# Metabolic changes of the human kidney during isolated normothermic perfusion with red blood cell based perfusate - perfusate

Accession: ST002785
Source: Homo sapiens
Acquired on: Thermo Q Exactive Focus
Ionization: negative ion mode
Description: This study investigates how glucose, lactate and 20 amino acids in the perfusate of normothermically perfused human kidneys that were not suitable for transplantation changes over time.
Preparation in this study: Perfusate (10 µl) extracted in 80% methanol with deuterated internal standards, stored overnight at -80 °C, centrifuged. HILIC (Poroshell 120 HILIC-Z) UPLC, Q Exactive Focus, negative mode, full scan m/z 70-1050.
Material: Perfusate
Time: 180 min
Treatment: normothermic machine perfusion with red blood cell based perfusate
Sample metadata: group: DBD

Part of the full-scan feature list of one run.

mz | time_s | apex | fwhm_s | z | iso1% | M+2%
157.872 | 350 | 3.3e4 | 110 | - | - | -
349.073 | 351 | 2.2e5 | 199 | - | - | -
125.900 | 351 | 3.0e4 | 6 | - | - | -
221.104 | 351 | 2.0e5 | 310 | - | - | -
162.913 | 351 | 6.7e4 | 130 | - | - | -
89.001 | 351 | 1.4e5 | 5 | - | - | -
228.942 | 352 | 3.3e4 | 52 | - | - | -
192.077 | 353 | 4.5e4 | 243 | - | - | -
105.019 | 353 | 3.8e4 | 5 | - | - | -
187.001 | 354 | 3.3e4 | 55 | - | - | -
89.047 | 355 | 1.2e5 | 6 | - | - | -
92.034 | 356 | 3.9e4 | 3 | - | - | -
125.900 | 356 | 3.2e4 | 4 | - | - | -
92.034 | 357 | 4.6e4 | 2 | - | - | -
157.011 | 358 | 8.8e4 | 100 | - | - | -
89.001 | 358 | 1.0e5 | 2 | - | - | -
105.019 | 359 | 4.2e4 | 4 | - | - | -
89.046 | 360 | 1.1e5 | 3 | - | - | -
92.034 | 360 | 4.0e4 | 5 | - | - | -
119.069 | 360 | 2.9e4 | 18 | - | - | -
89.002 | 362 | 1.0e5 | 4 | - | - | -
89.047 | 362 | 8.3e4 | 2 | - | - | -
105.019 | 363 | 4.0e4 | 4 | - | - | -
125.900 | 363 | 3.3e4 | 9 | - | - | -
89.046 | 364 | 1.0e5 | 7 | - | - | -
105.019 | 366 | 4.5e4 | 6 | - | - | -
333.131 | 367 | 3.7e4 | 201 | - | - | -
89.047 | 368 | 7.8e4 | 6 | - | - | -
89.002 | 372 | 8.3e4 | 6 | - | - | -
156.012 | 372 | 3.4e4 | 293 | - | - | -
231.943 | 372 | 3.2e4 | 152 | - | - | -
105.019 | 373 | 4.2e4 | 3 | - | - | -
125.900 | 373 | 3.0e4 | 10 | - | - | -
132.012 | 374 | 1.3e5 | 46 | - | - | -
105.019 | 374 | 5.0e4 | 9 | - | - | -
134.080 | 374 | 3.8e4 | 248 | - | - | -
201.906 | 374 | 1.0e5 | 183 | - | - | -
89.047 | 374 | 7.7e4 | 3 | - | - | -
101.981 | 376 | 3.2e4 | 96 | - | - | -
89.002 | 376 | 7.4e4 | 4 | - | - | -
89.047 | 378 | 7.3e4 | 4 | - | - | -
125.900 | 378 | 3.0e4 | 5 | - | - | -
263.103 | 378 | 7.3e4 | 41 | - | - | -
127.001 | 379 | 1.4e5 | 62 | - | - | -
127.001 | 380 | 1.4e5 | 3 | - | - | -
125.900 | 380 | 3.1e4 | 2 | - | - | -
89.046 | 382 | 7.4e4 | 4 | - | - | -
126.905 | 383 | 3.9e4 | 275 | - | - | -
171.947 | 384 | 7.8e4 | 99 | - | - | -
125.900 | 384 | 2.8e4 | 4 | - | - | -
89.047 | 384 | 6.4e4 | 3 | - | - | -
89.002 | 385 | 6.9e4 | 6 | - | - | -
125.900 | 386 | 3.2e4 | 2 | - | - | -
213.186 | 386 | 3.2e4 | 316 | - | - | -
89.046 | 388 | 6.3e4 | 6 | - | - | -
105.019 | 388 | 4.4e4 | 9 | - | - | -
125.900 | 388 | 3.3e4 | 2 | - | - | -
244.896 | 391 | 4.3e4 | 95 | - | - | -
89.002 | 391 | 6.0e4 | 3 | - | - | -
125.900 | 392 | 3.0e4 | 6 | - | - | -
248.080 | 394 | 4.4e4 | 3 | - | - | -
89.002 | 397 | 5.5e4 | 6 | - | - | -
151.040 | 397 | 5.2e4 | 48 | - | - | -
89.047 | 398 | 5.3e4 | 2 | - | - | -
125.900 | 400 | 3.0e4 | 5 | - | - | -
217.878 | 400 | 5.5e4 | 137 | - | - | -
247.892 | 401 | 5.7e4 | 132 | - | - | -
201.057 | 403 | 2.8e4 | 33 | - | - | -
192.856 | 404 | 6.2e4 | 186 | - | - | -
103.040 | 406 | 2.6e5 | 53 | - | - | -
301.238 | 406 | 2.8e4 | 100 | - | - | -
173.829 | 407 | 2.8e4 | 103 | - | - | -
89.002 | 408 | 4.2e4 | 10 | - | - | -
187.051 | 409 | 3.2e4 | 28 | - | - | -
89.047 | 415 | 3.8e4 | 2 | - | - | -
167.836 | 423 | 1.4e5 | 160 | - | - | -
119.069 | 428 | 2.9e4 | 19 | - | - | -
164.839 | 429 | 4.8e4 | 28 | - | - | -
190.859 | 433 | 8.9e4 | 191 | - | - | -
89.002 | 433 | 2.9e4 | 8 | - | - | -
270.091 | 435 | 3.4e4 | 61 | - | - | -
382.954 | 438 | 6.4e4 | 44 | - | - | -
74.033 | 438 | 3.7e4 | 167 | - | - | -
278.076 | 438 | 3.4e4 | 40 | - | - | -
373.061 | 438 | 4.2e4 | 55 | - | - | -
276.077 | 440 | 6.7e4 | 44 | - | - | -
165.837 | 441 | 8.5e4 | 57 | - | - | -
129.019 | 443 | 3.0e4 | 87 | - | - | -
162.842 | 444 | 4.3e4 | 38 | - | - | -
237.014 | 445 | 3.6e4 | 48 | - | - | -
143.991 | 446 | 5.2e4 | 87 | - | - | -
297.079 | 446 | 3.7e4 | 52 | - | - | -
196.853 | 447 | 3.4e4 | 77 | - | - | -
129.019 | 448 | 3.1e4 | 2 | - | - | -
119.070 | 448 | 2.8e4 | 6 | - | - | -
127.001 | 448 | 2.5e5 | 85 | - | - | -
163.840 | 449 | 9.4e4 | 56 | - | - | -
194.856 | 449 | 3.7e4 | 69 | - | - | -
319.006 | 449 | 5.0e4 | 35 | - | - | -
153.992 | 453 | 4.3e4 | 313 | - | - | -
125.900 | 453 | 3.5e4 | 6 | - | - | -
207.088 | 453 | 2.8e4 | 103 | - | - | -
332.083 | 454 | 1.1e5 | 59 | 1 | 16 | -
276.986 | 454 | 9.1e4 | 47 | - | - | -
280.986 | 454 | 3.7e4 | 30 | - | - | -
140.986 | 454 | 9.1e4 | 96 | - | - | -
346.025 | 455 | 6.9e4 | 45 | - | - | -
125.900 | 457 | 3.2e4 | 5 | - | - | -
105.019 | 458 | 7.5e4 | 66 | - | - | -
226.065 | 458 | 4.1e4 | 23 | - | - | -
119.070 | 458 | 3.0e4 | 5 | - | - | -
218.033 | 459 | 1.6e5 | 46 | 1 | 18 | -
116.972 | 459 | 5.4e4 | 120 | - | - | -
221.070 | 459 | 3.3e4 | 31 | - | - | -
105.989 | 459 | 3.6e4 | 90 | - | - | -
283.029 | 461 | 1.3e5 | 48 | - | - | -
360.122 | 461 | 6.8e4 | 34 | - | - | -
125.900 | 461 | 3.7e4 | 6 | - | - | -
162.048 | 462 | 6.2e4 | 50 | - | - | -
125.900 | 462 | 3.4e4 | 4 | - | - | -
463.093 | 462 | 3.8e4 | 28 | - | - | -
296.991 | 462 | 4.6e4 | 42 | - | - | -
280.978 | 462 | 3.7e4 | 44 | - | - | -
85.029 | 463 | 6.8e4 | 65 | - | - | -
232.105 | 463 | 3.6e4 | 30 | - | - | -
71.014 | 463 | 2.4e5 | 29 | - | - | -
279.981 | 464 | 1.8e5 | 44 | - | - | -
366.108 | 464 | 1.6e5 | 30 | - | - | -
286.025 | 464 | 1.1e5 | 48 | - | - | -
304.977 | 464 | 4.5e4 | 38 | - | - | -
282.033 | 464 | 4.3e4 | 33 | - | - | -
118.927 | 464 | 6.0e4 | 123 | - | - | -
119.070 | 465 | 3.2e4 | 4 | - | - | -
119.001 | 465 | 3.0e4 | 4 | - | - | -
448.131 | 467 | 3.8e4 | 36 | - | - | -
125.900 | 467 | 3.5e4 | 6 | - | - | -
223.080 | 467 | 4.2e4 | 31 | - | - | -
264.072 | 468 | 1.8e5 | 35 | - | - | -
244.056 | 468 | 8.4e4 | 28 | - | - | -
144.038 | 468 | 3.9e4 | 51 | - | - | -
381.101 | 468 | 3.8e4 | 32 | - | - | -
153.017 | 468 | 7.2e4 | 49 | - | - | -
366.163 | 468 | 6.9e4 | 30 | - | - | -
373.152 | 468 | 3.1e4 | 16 | - | - | -
224.073 | 469 | 1.7e5 | 39 | - | - | -
185.093 | 469 | 7.8e4 | 59 | - | - | -
205.052 | 469 | 4.8e4 | 46 | - | - | -
374.148 | 470 | 8.1e4 | 31 | - | - | -
176.056 | 470 | 6.7e4 | 16 | - | - | -
261.059 | 470 | 7.4e4 | 47 | - | - | -
131.035 | 471 | 1.5e5 | 59 | - | - | -
187.051 | 471 | 3.3e4 | 137 | - | - | -
117.049 | 472 | 3.1e4 | 41 | - | - | -
207.139 | 472 | 2.8e4 | 207 | - | - | -
250.144 | 472 | 4.2e4 | 468 | - | - | -
71.014 | 472 | 2.3e5 | 4 | - | - | -
125.900 | 473 | 4.1e4 | 7 | - | - | -
267.072 | 474 | 3.9e4 | 36 | - | - | -
105.017 | 474 | 3.3e4 | 41 | - | - | -
149.045 | 474 | 1.4e5 | 54 | - | - | -
167.083 | 474 | 4.5e4 | 50 | - | - | -
168.089 | 474 | 2.8e4 | 33 | - | - | -
124.066 | 475 | 7.1e4 | 47 | - | - | -
156.944 | 475 | 5.4e4 | 41 | - | - | -
119.000 | 475 | 3.7e4 | 39 | - | - | -
321.080 | 475 | 1.3e5 | 43 | 1 | 11 | -
161.935 | 475 | 5.1e4 | 119 | - | - | -
344.134 | 476 | 7.9e4 | 33 | - | - | -
119.070 | 476 | 3.0e4 | 7 | - | - | -
71.014 | 477 | 2.2e5 | 4 | - | - | -
166.013 | 478 | 9.3e4 | 16 | - | - | -
347.083 | 478 | 5.7e4 | 13 | - | - | -
247.124 | 478 | 4.0e4 | 46 | - | - | -
266.946 | 478 | 1.1e5 | 14 | - | - | -
230.016 | 479 | 2.0e5 | 14 | - | - | -
165.005 | 479 | 1.9e5 | 17 | - | - | -
335.049 | 479 | 1.9e5 | 10 | 1 | 10 | -
71.014 | 479 | 1.8e5 | 2 | - | - | -
251.998 | 479 | 6.9e4 | 15 | - | - | -
125.900 | 480 | 7.0e4 | 6 | - | - | -
127.897 | 480 | 2.9e4 | 21 | - | - | -
182.032 | 480 | 2.4e5 | 17 | 1 | 7 | -
249.024 | 481 | 3.1e4 | 17 | - | - | -
147.066 | 481 | 1.2e5 | 42 | - | - | -
71.014 | 481 | 2.0e5 | 4 | - | - | -
168.018 | 482 | 6.1e4 | 14 | - | - | -
125.900 | 482 | 6.1e4 | 3 | - | - | -
123.902 | 483 | 1.6e5 | 76 | - | - | -
147.946 | 483 | 4.1e4 | 66 | - | - | -
152.995 | 484 | 1.1e5 | 14 | - | - | -
125.024 | 484 | 4.6e4 | 53 | - | - | -
218.103 | 484 | 3.9e4 | 10 | - | - | -
159.886 | 484 | 2.9e4 | 25 | - | - | -
349.099 | 484 | 9.8e4 | 16 | - | - | -
255.072 | 485 | 3.4e4 | 24 | - | - | -
125.900 | 485 | 5.9e4 | 7 | - | - | -
245.114 | 485 | 3.4e4 | 41 | - | - | -
75.009 | 485 | 2.0e5 | 13 | - | - | -
123.027 | 485 | 3.5e4 | 93 | - | - | -
117.004 | 486 | 2.4e5 | 114 | - | - | -
